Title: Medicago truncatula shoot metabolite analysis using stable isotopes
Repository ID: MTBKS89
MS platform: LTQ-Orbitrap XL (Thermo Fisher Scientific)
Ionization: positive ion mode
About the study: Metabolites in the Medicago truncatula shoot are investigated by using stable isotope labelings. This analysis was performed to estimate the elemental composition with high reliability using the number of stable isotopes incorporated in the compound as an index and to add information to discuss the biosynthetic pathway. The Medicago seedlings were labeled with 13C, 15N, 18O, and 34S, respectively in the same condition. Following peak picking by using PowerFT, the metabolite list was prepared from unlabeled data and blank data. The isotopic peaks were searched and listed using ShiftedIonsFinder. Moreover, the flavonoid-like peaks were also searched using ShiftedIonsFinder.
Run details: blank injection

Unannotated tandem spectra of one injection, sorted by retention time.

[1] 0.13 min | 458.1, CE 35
#M/Z,Height
126.9,100

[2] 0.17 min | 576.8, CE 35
#M/Z,Height
308.8,100

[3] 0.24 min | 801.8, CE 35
#M/Z,Height
436.4,100

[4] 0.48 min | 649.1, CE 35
#M/Z,Height
492.2,100

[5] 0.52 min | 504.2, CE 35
#M/Z,Height
368.1,100

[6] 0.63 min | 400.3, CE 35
#M/Z,Height
193.4,100

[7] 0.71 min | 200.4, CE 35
#M/Z,Height
79.5,100

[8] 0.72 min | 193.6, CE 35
#M/Z,Height
78.1,100

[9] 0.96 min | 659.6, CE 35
#M/Z,Height
207.2,100

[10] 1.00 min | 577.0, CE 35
#M/Z,Height
352.8,100

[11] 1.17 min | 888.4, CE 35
#M/Z,Height
826.1,100

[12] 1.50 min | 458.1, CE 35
#M/Z,Height
132.0,100
374.3,57

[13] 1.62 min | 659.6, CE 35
#M/Z,Height
309.8,100
618.0,63

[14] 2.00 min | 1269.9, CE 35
#M/Z,Height
798.4,100

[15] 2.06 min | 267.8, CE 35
#M/Z,Height
74.6,100

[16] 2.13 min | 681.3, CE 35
#M/Z,Height
509.3,59
520.4,100

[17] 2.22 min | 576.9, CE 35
#M/Z,Height
493.2,100

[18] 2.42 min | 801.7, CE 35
#M/Z,Height
686.3,100

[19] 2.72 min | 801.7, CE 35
#M/Z,Height
357.2,100

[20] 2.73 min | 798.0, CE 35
#M/Z,Height
468.8,100

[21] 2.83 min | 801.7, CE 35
#M/Z,Height
286.4,100

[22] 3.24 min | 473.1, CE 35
#M/Z,Height
394.9,100

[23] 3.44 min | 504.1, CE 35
#M/Z,Height
250.4,100

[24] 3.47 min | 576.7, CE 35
#M/Z,Height
274.0,100

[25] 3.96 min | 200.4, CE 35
#M/Z,Height
170.5,100

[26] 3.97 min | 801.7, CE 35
#M/Z,Height
450.7,100

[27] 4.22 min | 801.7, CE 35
#M/Z,Height
386.8,100

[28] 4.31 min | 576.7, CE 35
#M/Z,Height
446.7,100

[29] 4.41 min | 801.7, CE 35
#M/Z,Height
452.9,100

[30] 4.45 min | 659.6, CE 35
#M/Z,Height
187.3,100

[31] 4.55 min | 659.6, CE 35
#M/Z,Height
346.3,100

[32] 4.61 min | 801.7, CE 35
#M/Z,Height
781.2,100

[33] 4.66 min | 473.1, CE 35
#M/Z,Height
261.9,100

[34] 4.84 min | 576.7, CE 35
#M/Z,Height
531.3,100

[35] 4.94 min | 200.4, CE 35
#M/Z,Height
163.6,100

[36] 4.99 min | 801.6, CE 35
#M/Z,Height
348.5,100

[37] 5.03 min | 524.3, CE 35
#M/Z,Height
288.2,20
383.4,14
420.0,100
453.3,21
464.9,65
465.8,15
474.8,18
477.8,43
478.9,15
482.5,29
483.3,74
493.2,27
495.7,15
496.8,14
501.1,19
501.7,15
504.3,30
505.6,39
506.2,38
507.5,30
516.2,20
524.2,13

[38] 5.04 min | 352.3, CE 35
#M/Z,Height
311.4,17
312.3,89
329.2,24
330.2,100
335.1,5

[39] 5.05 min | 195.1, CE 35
#M/Z,Height
138.1,18
139.1,39
152.0,8
154.9,100
168.0,5
173.0,8
175.4,4
178.0,21
181.1,3
184.0,8

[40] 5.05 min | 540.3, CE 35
#M/Z,Height
177.1,4
183.7,4
244.4,6
358.7,4
437.5,3
441.2,6
476.4,100
480.1,6
494.0,14
498.6,5
508.4,8
516.1,5
521.9,20
522.7,4
527.7,8

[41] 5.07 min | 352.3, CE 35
#M/Z,Height
127.1,5
311.2,80
312.3,20
313.4,7
329.0,100
330.1,24
331.2,10

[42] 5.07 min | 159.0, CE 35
#M/Z,Height
91.0,6
96.9,100
112.9,6
114.9,19
116.9,7
117.9,10
128.9,10
140.9,7

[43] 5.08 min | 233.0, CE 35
#M/Z,Height
153.1,4
174.2,4
177.0,5
187.0,7
191.9,100
195.0,5
209.3,4
209.9,21
215.1,7
218.1,13

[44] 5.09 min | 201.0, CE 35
#M/Z,Height
143.0,4
145.1,3
155.0,100
157.1,4
159.3,11
159.9,85
173.1,5
177.9,11
182.9,22
185.9,21

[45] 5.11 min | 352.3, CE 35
#M/Z,Height
127.1,5
311.3,78
312.3,23
313.3,8
329.1,100
330.1,28
331.2,8

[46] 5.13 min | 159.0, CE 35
#M/Z,Height
91.0,11
96.9,100
100.8,3
106.9,4
113.0,4
114.9,19
117.0,7
118.0,10
128.9,8
131.1,4
140.9,15
158.9,3

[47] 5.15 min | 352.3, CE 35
#M/Z,Height
127.1,5
311.3,71
312.3,19
313.3,8
329.1,100
330.1,25
331.1,8

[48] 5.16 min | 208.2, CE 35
#M/Z,Height
166.2,5
167.0,100
185.1,39
190.1,8
191.1,4

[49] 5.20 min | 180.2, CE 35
#M/Z,Height
108.1,7
134.1,8
138.1,9
138.9,25
151.1,4
152.0,14
157.0,8
162.0,28
163.1,100

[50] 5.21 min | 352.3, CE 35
#M/Z,Height
311.6,19
312.3,67
329.3,16
330.1,100
335.1,9

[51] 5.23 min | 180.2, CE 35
#M/Z,Height
108.1,4
112.0,3
134.0,7
138.1,8
139.0,28
152.1,13
157.1,8
162.2,23
163.2,100

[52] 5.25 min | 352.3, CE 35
#M/Z,Height
127.1,3
307.1,4
308.1,3
311.8,33
312.4,59
329.4,31
330.2,100
335.4,5

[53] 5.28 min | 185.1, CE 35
#M/Z,Height
97.2,3
109.0,3
111.0,3
112.9,6
122.9,9
125.0,4
139.1,5
140.3,6
141.0,24
143.9,100
149.2,18
157.1,6
161.9,6
167.0,74
176.1,14
185.2,24

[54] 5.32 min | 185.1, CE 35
#M/Z,Height
94.9,4
97.0,3
107.2,4
111.2,4
112.9,8
121.1,5
123.0,8
125.0,8
127.1,6
139.1,8
140.4,10
141.1,36
143.0,9
144.0,96
149.2,23
157.1,9
161.9,6
167.1,100
173.1,4
176.2,24
185.2,18

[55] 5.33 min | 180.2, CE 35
#M/Z,Height
88.1,6
108.1,4
134.0,4
138.1,11
139.1,21
152.2,10
157.1,9
162.1,29
163.2,100

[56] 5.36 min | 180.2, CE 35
#M/Z,Height
90.1,4
108.0,5
134.0,6
138.1,8
139.0,20
152.2,11
157.1,5
162.1,26
163.1,100

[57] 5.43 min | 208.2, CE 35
#M/Z,Height
89.0,14
133.2,27
135.0,5
145.1,16
147.1,5
149.2,7
151.0,53
153.0,8
161.2,11
163.2,11
165.2,20
166.1,10
167.0,100
168.0,6
173.1,7
179.1,8
185.0,43
189.1,22
190.2,17
191.1,49
193.0,22
196.3,5

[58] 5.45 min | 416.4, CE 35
#M/Z,Height
259.3,4
304.6,4
348.1,3
353.1,15
356.1,3
357.2,4
366.5,4
370.3,41
371.3,100
373.2,6
375.0,10
377.3,4
388.0,11
389.3,3
393.0,8
393.9,7
396.1,3
397.9,20
398.9,12
399.7,4
401.3,5
416.7,6

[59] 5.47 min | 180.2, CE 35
#M/Z,Height
108.0,7
134.0,7
138.2,7
139.1,14
152.1,9
156.9,11
162.1,24
163.1,100

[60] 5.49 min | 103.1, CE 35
#M/Z,Height
59.9,100
81.8,32
84.9,31
90.8,21
